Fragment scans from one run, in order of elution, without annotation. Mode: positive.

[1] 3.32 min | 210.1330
(88.065 2)
(106.087 100)
(118.072 39)
(174.071 4)
(192.087 76)

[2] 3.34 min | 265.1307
(122.075 69)
(123.093 10)
(137.087 3)
(144.049 39)
(144.938 2)
(151.137 3)
(153.116 4)
(163.108 3)
(165.179 3)
(167.165 4)
(191.202 3)
(195.219 2)
(205.148 11)
(206.156 4)
(207.209 7)
(209.241 4)
(221.226 6)
(223.276 7)
(233.159 4)
(237.202 4)
(247.202 100)
(248.117 7)

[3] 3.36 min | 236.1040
(97.088 12)
(178.104 4)
(218.194 61)
(219.102 100)

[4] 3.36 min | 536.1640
(147.065 3)
(149.044 51)
(167.055 14)
(221.084 11)
(223.063 11)
(225.042 3)
(239.094 7)
(281.050 64)
(299.061 100)
(326.964 5)
(341.017 9)
(344.975 21)
(355.068 3)
(359.027 16)
(415.035 47)
(503.106 3)

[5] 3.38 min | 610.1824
(147.065 3)
(149.044 47)
(167.055 13)
(221.084 54)
(225.042 7)
(239.094 32)
(266.998 15)
(268.977 4)
(281.050 30)
(285.009 100)
(299.061 49)
(326.965 4)
(339.036 3)
(341.017 2)
(344.975 18)
(355.069 99)
(359.027 3)
(400.983 27)
(415.034 9)
(418.994 18)

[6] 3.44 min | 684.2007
(149.044 31)
(167.055 10)
(207.032 2)
(221.083 34)
(223.062 6)
(225.042 28)
(239.094 19)
(266.997 2)
(281.050 11)
(285.008 16)
(295.103 3)
(299.060 17)
(341.016 55)
(355.068 59)
(359.027 100)
(400.983 9)
(418.992 8)
(429.087 35)
(475.002 6)
(489.053 2)

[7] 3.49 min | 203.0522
(102.130 24)
(109.024 11)
(117.075 13)
(122.969 4)
(126.990 5)
(129.171 11)
(143.086 32)
(144.041 45)
(146.104 7)
(150.077 36)
(157.084 21)
(159.125 8)
(161.137 78)
(162.030 7)
(167.181 3)
(173.070 6)
(174.985 10)
(185.182 100)
(186.077 27)
(186.848 8)
(193.061 7)

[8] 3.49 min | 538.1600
(149.044 84)
(150.043 11)
(151.041 23)
(167.055 25)
(169.051 6)
(221.084 14)
(223.064 13)
(225.057 7)
(239.094 7)
(281.050 54)
(282.050 25)
(283.047 60)
(299.060 87)
(300.061 42)
(301.058 100)
(328.961 6)
(341.018 5)
(343.014 12)
(344.974 11)
(345.975 8)
(346.973 28)
(359.027 7)
(360.028 6)
(361.024 20)
(415.034 9)
(416.036 13)
(417.033 83)
(505.105 7)

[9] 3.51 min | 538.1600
(281.093 9)
(282.112 4)
(283.032 11)
(505.146 36)
(521.096 100)

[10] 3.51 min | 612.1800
(149.044 27)
(151.041 5)
(167.055 6)
(221.083 29)
(222.084 6)
(223.080 12)
(225.042 4)
(239.094 19)
(240.095 5)
(241.091 7)
(281.050 13)
(282.051 4)
(283.047 9)
(285.008 24)
(286.009 8)
(287.005 20)
(299.061 18)
(300.061 8)
(301.058 15)
(355.068 64)
(356.069 37)
(357.066 100)
(400.984 5)
(401.985 4)
(402.981 13)
(415.034 4)
(417.033 12)
(420.992 8)

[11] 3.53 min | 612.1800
(221.189 4)
(223.143 2)
(267.096 2)
(281.134 3)
(283.108 4)
(355.117 48)
(356.109 38)
(357.104 100)
(357.908 3)
(371.327 2)
(373.214 6)
(579.276 6)
(594.285 3)
(595.227 5)

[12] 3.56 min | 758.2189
(147.065 4)
(149.044 63)
(167.055 17)
(209.007 2)
(221.083 36)
(223.062 3)
(225.042 31)
(239.094 21)
(281.050 56)
(285.009 13)
(295.102 2)
(299.061 100)
(326.964 4)
(341.016 43)
(344.975 18)
(355.069 47)
(359.027 67)
(400.987 4)
(415.035 53)
(420.677 2)
(429.088 15)
(475.001 6)
(503.105 4)
(630.009 2)

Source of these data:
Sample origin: Homo sapiens
Acquired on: LTQ Orbitrap Velos
Sample: method: lipidomics LC-MS/MS, HSST3 column, positive mode; material: primary lung fibroblasts; time: 0 h; treatment: mock infection (control)
Data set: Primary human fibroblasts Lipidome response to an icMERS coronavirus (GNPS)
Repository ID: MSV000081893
